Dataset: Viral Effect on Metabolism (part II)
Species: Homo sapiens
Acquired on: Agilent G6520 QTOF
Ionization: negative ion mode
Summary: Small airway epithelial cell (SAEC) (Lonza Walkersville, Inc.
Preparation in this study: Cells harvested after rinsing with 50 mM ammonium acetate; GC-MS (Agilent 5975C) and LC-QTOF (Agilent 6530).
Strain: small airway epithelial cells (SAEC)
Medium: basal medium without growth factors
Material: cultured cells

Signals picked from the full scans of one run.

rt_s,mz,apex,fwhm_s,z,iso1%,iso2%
257,290.037,2.2e3,28,-,-,-
257,258.153,1.5e3,16,-,-,-
257,365.264,1.4e3,90,-,-,-
257,410.183,1.1e3,32,-,-,-
257,383.116,1.1e3,22,-,-,-
257,383.064,1.1e3,31,-,-,-
257,362.105,1.1e3,7,-,-,-
257,529.161,9.7e2,11,-,-,-
258,518.131,2.6e3,41,-,-,-
259,152.035,1.5e3,12,-,-,-
259,345.095,1.2e3,41,-,-,-
260,220.065,1.8e3,88,-,-,-
261,499.150,1.3e3,29,-,-,-
261,222.038,1.1e3,28,-,-,-
262,330.143,2.5e3,32,-,-,-
262,273.105,1.6e3,28,-,-,-
262,295.227,1.5e3,14,-,-,-
262,263.049,1.2e3,20,-,-,-
263,503.164,1.2e3,17,-,-,-
263,532.122,1.0e3,40,-,-,-
264,172.038,1.3e3,41,-,-,-
264,540.186,1.2e3,7,-,-,-
264,523.057,1.0e3,43,-,-,-
264,197.154,9.8e2,14,-,-,-
264,455.099,9.4e2,9,-,-,-
264,329.225,9.2e2,8,-,-,-
265,586.253,2.4e3,14,1,35,-
265,293.180,1.2e3,16,-,-,-
265,330.078,1.2e3,25,-,-,-
265,255.376,9.8e2,18,-,-,-
265,143.032,9.4e2,11,-,-,-
266,461.196,2.2e3,34,-,-,-
266,357.148,1.6e3,10,-,-,-
266,365.104,1.6e3,25,-,-,-
266,394.192,1.4e3,30,-,-,-
266,420.136,1.1e3,29,-,-,-
266,237.089,9.9e2,97,-,-,-
267,516.146,2.1e3,41,-,-,-
267,174.042,1.2e3,16,-,-,-
267,427.320,1.1e3,17,-,-,-
267,358.153,1.0e3,18,-,-,-
267,326.124,9.6e2,14,-,-,-
268,860.242,1.8e3,49,-,-,-
268,243.064,1.6e3,29,-,-,-
268,503.159,1.4e3,37,-,-,-
268,498.141,1.1e3,15,-,-,-
269,373.172,1.8e3,37,-,-,-
269,250.020,1.4e3,15,-,-,-
269,421.046,1.2e3,113,-,-,-
269,498.146,1.1e3,34,-,-,-
270,844.267,2.5e3,46,1,46,-
270,250.016,1.6e3,15,-,-,-
270,562.170,1.2e3,52,-,-,-
270,143.034,1.0e3,29,-,-,-
270,423.039,1.0e3,8,-,-,-
271,291.101,1.6e3,28,-,-,-
272,325.018,9.4e2,8,-,-,-
273,473.183,1.5e3,30,-,-,-
273,824.293,1.3e3,46,-,-,-
273,387.119,1.1e3,19,-,-,-
274,494.160,1.2e3,27,-,-,-
274,242.083,1.1e3,20,-,-,-
275,334.143,1.1e3,11,-,-,-
277,249.027,2.8e3,4,-,-,-
277,540.174,1.4e3,12,-,-,-
277,230.122,1.3e3,14,-,-,-
277,836.267,1.2e3,14,-,-,-
277,311.167,1.1e3,8,-,-,-
277,401.306,9.3e2,8,-,-,-
278,386.818,1.1e3,108,-,-,-
279,150.043,2.3e3,24,-,-,-
279,261.056,1.3e3,14,-,-,-
279,262.072,1.3e3,5,-,-,-
280,161.045,2.6e3,75,-,-,-
280,115.069,2.4e3,24,-,-,-
280,125.012,1.1e3,31,-,-,-
280,171.009,9.9e2,15,-,-,-
280,492.157,9.1e2,24,-,-,-
281,172.142,1.4e3,18,-,-,-
282,217.019,1.1e3,15,-,-,-
282,181.060,9.8e2,15,-,-,-
283,241.216,2.2e3,116,-,-,-
283,723.183,2.0e3,22,-,-,-
283,329.143,1.0e3,15,-,-,-
284,254.128,2.5e3,16,-,-,-
284,119.135,1.5e3,18,-,-,-
284,383.065,1.4e3,26,-,-,-
284,117.001,9.2e2,6,-,-,-
285,691.210,1.9e3,53,-,-,-
285,499.143,1.5e3,24,-,-,-
285,424.111,1.2e3,24,-,-,-
285,836.257,9.3e2,10,-,-,-
286,757.157,2.2e3,25,-,-,-
286,579.207,1.1e3,82,1,45,-
286,763.164,1.0e3,24,1,36,-
287,415.040,1.6e3,93,-,-,-
287,499.137,1.5e3,15,-,-,-
287,1063.297,1.5e3,17,1,49,33
287,765.177,1.1e3,12,-,-,-
288,253.216,2.8e3,74,-,-,-
288,387.113,2.3e3,11,-,-,-
288,1085.279,2.0e3,22,1,47,30
288,820.271,1.4e3,17,1,42,-
288,1047.323,1.2e3,14,1,43,-
288,527.140,9.5e2,8,-,-,-
289,461.044,1.5e3,40,-,-,-
289,759.150,1.5e3,27,1,38,-
289,417.027,1.2e3,10,-,-,-
289,502.149,1.1e3,11,-,-,-
289,216.107,1.1e3,15,-,-,-
289,165.022,1.0e3,13,-,-,-
290,439.080,1.5e3,20,-,-,-
290,558.222,1.4e3,12,1,38,-
290,352.856,1.0e3,135,-,-,-
291,483.133,1.7e3,21,-,-,-
291,439.074,1.6e3,18,-,-,-
291,315.252,1.1e3,39,-,-,-
291,407.054,1.0e3,23,-,-,-
291,500.139,9.2e2,22,-,-,-
291,749.172,9.1e2,24,-,-,-
292,344.979,1.3e3,19,-,-,-
292,481.167,1.0e3,10,-,-,-
293,478.153,1.8e3,21,-,-,-
293,183.019,1.3e3,20,-,-,-
293,194.987,1.2e3,14,-,-,-
293,268.157,1.1e3,13,-,-,-
293,417.034,1.0e3,32,-,-,-
295,539.139,2.0e3,41,-,-,-
296,201.037,2.6e3,33,-,-,-
297,280.984,2.8e3,33,-,-,-
297,453.093,1.3e3,20,-,-,-
297,269.246,1.2e3,28,-,-,-
297,217.016,1.2e3,17,-,-,-
297,503.160,9.4e2,47,-,-,-
297,421.052,9.1e2,9,-,-,-
298,506.187,2.5e3,11,-,-,-
298,794.949,2.1e3,227,1,19,-
298,244.985,1.0e3,17,-,-,-
299,330.979,2.1e3,31,-,-,-
299,275.105,1.5e3,89,-,-,-
299,234.046,1.3e3,11,-,-,-
299,154.049,1.0e3,20,-,-,-
299,407.277,9.2e2,25,-,-,-
300,380.975,2.0e3,66,-,-,-
300,694.955,1.9e3,242,-,-,-
300,480.969,1.3e3,164,-,-,-
300,447.274,9.0e2,12,-,-,-
301,115.065,2.9e3,23,-,-,-
301,1173.688,1.4e3,15,-,-,-
302,594.962,1.7e3,223,-,-,-
302,326.127,1.4e3,20,-,-,-
303,242.079,2.0e3,27,-,-,-
303,147.045,1.7e3,17,-,-,-
303,546.202,1.3e3,9,-,-,-
303,344.124,9.6e2,6,-,-,-
304,215.035,2.2e3,46,-,-,-
304,344.983,1.5e3,13,-,-,-
304,376.142,1.3e3,18,-,-,-
305,345.091,1.6e3,13,-,-,-
305,567.180,1.4e3,14,-,-,-
305,291.101,1.3e3,37,-,-,-
305,341.029,1.2e3,39,-,-,-
305,287.101,1.0e3,34,-,-,-
305,334.142,9.1e2,46,-,-,-
306,316.115,2.5e3,32,-,-,-
306,1149.689,2.2e3,14,1,63,-
306,307.014,9.6e2,8,-,-,-
307,253.020,2.6e3,174,-,-,-
307,1123.675,1.1e3,15,1,61,46
307,351.095,1.1e3,26,-,-,-
308,261.054,2.3e3,32,-,-,-
308,318.096,1.9e3,18,-,-,-
308,165.021,1.1e3,42,-,-,-
308,340.138,1.0e3,12,-,-,-
308,265.045,1.0e3,7,-,-,-
308,116.998,9.7e2,39,-,-,-
308,388.132,9.5e2,44,-,-,-
308,182.048,9.4e2,11,-,-,-
309,232.924,1.3e3,21,-,-,-
309,291.097,1.2e3,10,-,-,-
309,194.987,1.1e3,10,-,-,-
310,494.968,1.8e3,66,-,-,-
310,544.965,1.8e3,68,-,-,-
310,130.061,1.4e3,20,-,-,-
310,347.010,1.2e3,44,-,-,-
311,280.988,2.6e3,18,-,-,-
311,623.317,1.7e3,15,-,-,-
311,844.603,1.5e3,17,1,60,-
311,1169.714,1.3e3,18,-,-,-
311,870.621,1.0e3,17,-,-,-
312,180.991,2.6e3,130,-,-,-
312,429.164,2.3e3,18,1,30,-
312,276.049,1.2e3,32,-,-,-
313,330.980,2.5e3,72,-,-,-
313,444.972,1.9e3,212,-,-,-
313,142.065,1.5e3,14,-,-,-
313,226.070,1.3e3,14,-,-,-
313,132.998,1.2e3,43,-,-,-
313,265.050,1.2e3,8,-,-,-
313,606.000,9.7e2,10,-,-,-
